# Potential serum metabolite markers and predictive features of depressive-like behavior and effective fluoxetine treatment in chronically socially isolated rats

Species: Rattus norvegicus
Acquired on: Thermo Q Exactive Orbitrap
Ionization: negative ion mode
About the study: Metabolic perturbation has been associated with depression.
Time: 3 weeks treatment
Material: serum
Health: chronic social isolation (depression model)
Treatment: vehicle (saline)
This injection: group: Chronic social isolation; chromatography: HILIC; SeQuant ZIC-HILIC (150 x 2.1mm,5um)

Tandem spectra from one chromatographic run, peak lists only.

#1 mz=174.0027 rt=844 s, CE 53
61.9883 | 100 / 69.2691 | 11 / 71.7712 | 11
81.4126 | 12 / 103.5333 | 11 / 121.3482 | 12

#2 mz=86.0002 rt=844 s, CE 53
56.7758 | 47 / 86.0002 | 100

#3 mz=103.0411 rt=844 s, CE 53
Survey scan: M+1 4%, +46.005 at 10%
63.9036 | 84 / 71.6669 | 94 / 72.3568 | 90
83.5627 | 88 / 91.7577 | 100

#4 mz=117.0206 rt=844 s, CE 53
73.0298 | 35 / 99.0220 | 31 / 99.9268 | 100
114.9960 | 31

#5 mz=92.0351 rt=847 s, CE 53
74.1555 | 8 / 92.0353 | 100

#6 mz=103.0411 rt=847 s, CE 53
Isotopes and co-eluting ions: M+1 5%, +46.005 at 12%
57.0344 | 32 / 59.0137 | 100 / 73.0297 | 39
91.9739 | 15 / 103.0413 | 54

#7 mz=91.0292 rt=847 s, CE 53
51.2600 | 16 / 59.8265 | 19 / 75.3468 | 23
79.4213 | 19 / 91.0294 | 100

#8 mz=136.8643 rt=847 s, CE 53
55.6829 | 14 / 58.2124 | 15 / 93.0354 | 100
136.8639 | 57

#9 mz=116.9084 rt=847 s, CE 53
51.0716 | 31 / 59.0137 | 49 / 68.8919 | 38
71.0498 | 39 / 73.0295 | 47 / 99.9269 | 100
107.9444 | 34

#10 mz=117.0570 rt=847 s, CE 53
71.0503 | 89 / 73.0297 | 100 / 74.0837 | 49
99.9269 | 83 / 117.0570 | 71

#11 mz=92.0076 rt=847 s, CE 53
50.1122 | 79 / 57.0031 | 92 / 63.3662 | 93
70.6769 | 100 / 78.0739 | 94

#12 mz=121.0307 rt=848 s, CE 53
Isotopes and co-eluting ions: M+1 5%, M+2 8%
50.9285 | 18 / 52.4626 | 17 / 52.7862 | 18
53.1764 | 17 / 53.5992 | 19 / 59.1598 | 18
60.1332 | 20 / 62.4247 | 19 / 79.6744 | 20
82.4264 | 23 / 84.6618 | 20 / 121.0310 | 100

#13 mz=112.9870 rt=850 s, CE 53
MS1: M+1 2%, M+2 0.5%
53.1076 | 10 / 59.3116 | 10 / 68.9958 | 100
85.0302 | 16 / 100.8138 | 12 / 104.8078 | 12

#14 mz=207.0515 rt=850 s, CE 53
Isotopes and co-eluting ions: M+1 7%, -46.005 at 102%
59.9099 | 86 / 91.9749 | 98 / 113.0056 | 92
182.9128 | 100

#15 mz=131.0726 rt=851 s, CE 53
51.1983 | 49 / 55.6660 | 39 / 56.0989 | 39
59.0186 | 38 / 68.4379 | 45 / 74.5777 | 46
85.0664 | 100 / 106.8384 | 44

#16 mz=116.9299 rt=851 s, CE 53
53.0673 | 22 / 57.9057 | 25 / 68.0368 | 28
73.0295 | 35 / 99.9268 | 100 / 116.9299 | 73

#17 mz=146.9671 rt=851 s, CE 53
61.9883 | 100 / 87.9263 | 14 / 89.0249 | 16
106.8847 | 12 / 127.8359 | 12

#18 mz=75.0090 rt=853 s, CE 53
54.1778 | 8 / 65.7750 | 10 / 75.0090 | 100

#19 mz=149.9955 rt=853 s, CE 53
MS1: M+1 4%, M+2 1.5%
85.8971 | 90 / 106.0062 | 90 / 148.4581 | 86
149.9965 | 100

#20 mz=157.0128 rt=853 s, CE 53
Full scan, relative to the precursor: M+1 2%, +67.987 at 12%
73.0034 | 9 / 74.9542 | 9 / 89.0250 | 100
116.0524 | 10 / 143.9303 | 10

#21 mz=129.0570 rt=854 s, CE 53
52.6822 | 43 / 53.3398 | 40 / 57.4566 | 46
57.5707 | 38 / 73.2632 | 52 / 80.3595 | 59
84.9437 | 100 / 91.9746 | 57

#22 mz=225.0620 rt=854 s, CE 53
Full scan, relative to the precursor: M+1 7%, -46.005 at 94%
50.2630 | 60 / 67.3780 | 76 / 91.9727 | 100
126.8976 | 76 / 128.2566 | 73

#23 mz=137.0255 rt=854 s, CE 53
53.9397 | 14 / 93.0355 | 100 / 97.8906 | 13

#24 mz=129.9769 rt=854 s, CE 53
61.9881 | 100 / 121.4965 | 63 / 122.2735 | 67
128.1448 | 69

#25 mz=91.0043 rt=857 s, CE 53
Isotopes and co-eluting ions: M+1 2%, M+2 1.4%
50.0294 | 83 / 78.7111 | 87 / 80.3021 | 83
89.0941 | 100

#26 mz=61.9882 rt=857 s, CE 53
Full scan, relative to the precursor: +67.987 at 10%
61.9883 | 100

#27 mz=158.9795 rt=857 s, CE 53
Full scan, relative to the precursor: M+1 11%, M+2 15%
53.9317 | 51 / 57.0224 | 50 / 102.9897 | 100
155.0329 | 61

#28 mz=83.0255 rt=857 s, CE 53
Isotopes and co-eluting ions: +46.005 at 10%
54.6092 | 35 / 59.4237 | 38 / 59.4758 | 35
60.3488 | 34 / 72.1149 | 39 / 83.0257 | 100

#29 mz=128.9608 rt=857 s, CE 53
50.2603 | 40 / 53.7369 | 35 / 54.5508 | 35
55.7060 | 41 / 65.4947 | 39 / 73.5642 | 45
81.6665 | 43 / 84.9437 | 100 / 94.6752 | 41
110.9346 | 43 / 125.1799 | 57

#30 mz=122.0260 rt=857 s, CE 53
51.2734 | 52 / 58.1175 | 48 / 58.6372 | 44
61.9882 | 71 / 77.3357 | 50 / 90.5978 | 47
94.0306 | 100 / 122.0259 | 88

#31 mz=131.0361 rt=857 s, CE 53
50.5595 | 37 / 51.7421 | 39 / 52.5307 | 36
77.4969 | 42 / 85.0663 | 100

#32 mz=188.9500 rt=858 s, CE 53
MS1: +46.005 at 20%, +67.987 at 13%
54.3316 | 76 / 55.3078 | 81 / 63.1407 | 72
72.9090 | 90 / 91.7128 | 89 / 99.7765 | 90
147.7973 | 92 / 149.7518 | 100 / 152.2012 | 95
182.5887 | 79

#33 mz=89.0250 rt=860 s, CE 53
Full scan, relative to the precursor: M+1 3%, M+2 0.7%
71.0139 | 3 / 87.0095 | 2 / 89.0251 | 100

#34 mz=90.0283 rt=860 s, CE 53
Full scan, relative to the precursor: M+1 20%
55.6581 | 3 / 63.3064 | 3 / 72.0536 | 3
77.7604 | 4 / 87.8136 | 5 / 90.0285 | 100

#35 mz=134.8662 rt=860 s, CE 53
72.9933 | 6 / 74.0863 | 7 / 75.0091 | 23
89.0252 | 12 / 91.9744 | 7 / 134.8667 | 100

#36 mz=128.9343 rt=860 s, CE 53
50.1923 | 36 / 50.7491 | 42 / 57.0747 | 40
59.6843 | 40 / 84.9437 | 100 / 95.4495 | 48
119.8579 | 48

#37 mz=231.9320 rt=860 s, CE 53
50.7875 | 83 / 53.3199 | 92 / 59.6780 | 76
71.3548 | 88 / 74.8055 | 82 / 83.4101 | 100
101.5242 | 91

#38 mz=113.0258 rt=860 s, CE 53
51.3405 | 9 / 57.8268 | 9 / 61.1340 | 10
68.9957 | 100 / 85.0302 | 15

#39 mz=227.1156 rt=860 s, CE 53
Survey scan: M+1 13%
57.9698 | 25 / 59.0178 | 26 / 67.0302 | 36
99.0432 | 26 / 112.0532 | 100 / 201.2145 | 30
227.1173 | 29

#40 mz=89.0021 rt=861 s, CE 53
71.0139 | 100 / 87.0094 | 75

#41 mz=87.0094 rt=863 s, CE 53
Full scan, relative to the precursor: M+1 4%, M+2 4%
73.0921 | 19 / 78.0741 | 20 / 87.0092 | 100

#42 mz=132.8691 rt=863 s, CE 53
59.6645 | 7 / 61.3635 | 7 / 62.6562 | 8
73.8258 | 7 / 86.4086 | 9 / 110.6956 | 9
124.0808 | 8 / 132.8693 | 100

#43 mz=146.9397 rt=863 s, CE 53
59.0139 | 4 / 61.9882 | 100 / 87.9258 | 5
89.0251 | 8 / 143.9008 | 5

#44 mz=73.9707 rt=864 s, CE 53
53.0452 | 82 / 58.4780 | 87 / 64.6240 | 98
73.9708 | 100

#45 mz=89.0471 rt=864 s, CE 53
71.0140 | 100 / 87.0092 | 52

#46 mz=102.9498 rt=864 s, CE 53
57.0342 | 34 / 59.0136 | 100 / 73.0296 | 37

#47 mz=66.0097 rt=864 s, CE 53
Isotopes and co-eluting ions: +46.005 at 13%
53.8735 | 7 / 57.1852 | 7 / 66.0097 | 100

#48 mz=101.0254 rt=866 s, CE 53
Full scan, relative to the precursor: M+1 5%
58.9005 | 43 / 59.0136 | 78 / 71.0141 | 64
72.0432 | 55 / 73.0298 | 100 / 101.0253 | 80

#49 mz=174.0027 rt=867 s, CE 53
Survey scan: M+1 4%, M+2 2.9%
61.9883 | 100 / 64.7646 | 4 / 76.5253 | 4
82.6052 | 5 / 109.1088 | 5 / 135.7176 | 4
148.6071 | 4 / 161.2597 | 4

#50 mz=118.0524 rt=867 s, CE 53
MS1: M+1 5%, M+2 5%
64.9407 | 37 / 72.0093 | 93 / 74.0249 | 100
102.9271 | 39 / 118.0531 | 45

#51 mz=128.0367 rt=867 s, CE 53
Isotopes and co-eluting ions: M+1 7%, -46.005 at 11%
54.4104 | 39 / 60.2860 | 41 / 64.5970 | 43
68.2819 | 41 / 73.3679 | 42 / 75.0886 | 44
75.1182 | 43 / 91.5664 | 47 / 125.1547 | 47
128.0370 | 100

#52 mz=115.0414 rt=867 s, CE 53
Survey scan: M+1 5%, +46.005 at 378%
73.1549 | 95 / 87.6421 | 100 / 93.4541 | 98

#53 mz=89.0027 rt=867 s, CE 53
71.0140 | 100 / 87.0093 | 71

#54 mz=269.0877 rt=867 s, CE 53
69.6749 | 87 / 84.2686 | 85 / 85.5597 | 86
102.3213 | 97 / 102.9441 | 89 / 117.5534 | 84
122.6521 | 100 / 191.2892 | 100

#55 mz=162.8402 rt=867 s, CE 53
51.2712 | 72 / 57.2013 | 79 / 65.2617 | 87
67.0998 | 82 / 69.6418 | 79 / 145.3126 | 100

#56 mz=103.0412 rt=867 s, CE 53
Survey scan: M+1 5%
51.9275 | 56 / 53.3444 | 72 / 66.1697 | 85
74.0247 | 88 / 78.7337 | 82 / 79.3937 | 81
91.5772 | 100

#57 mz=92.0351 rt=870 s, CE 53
54.0732 | 7 / 65.4199 | 8 / 67.2882 | 7
68.8813 | 7 / 71.2282 | 7 / 92.0354 | 100

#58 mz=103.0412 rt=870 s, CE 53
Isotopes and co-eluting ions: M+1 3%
57.0344 | 34 / 59.0136 | 100 / 73.0297 | 36
103.0411 | 56

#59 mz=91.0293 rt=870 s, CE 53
52.5317 | 20 / 59.8554 | 22 / 61.4755 | 19
61.8220 | 19 / 79.6991 | 24 / 91.0294 | 100

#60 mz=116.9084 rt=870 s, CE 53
65.4971 | 19 / 66.8196 | 20 / 74.8067 | 19
85.6012 | 20 / 99.9268 | 100
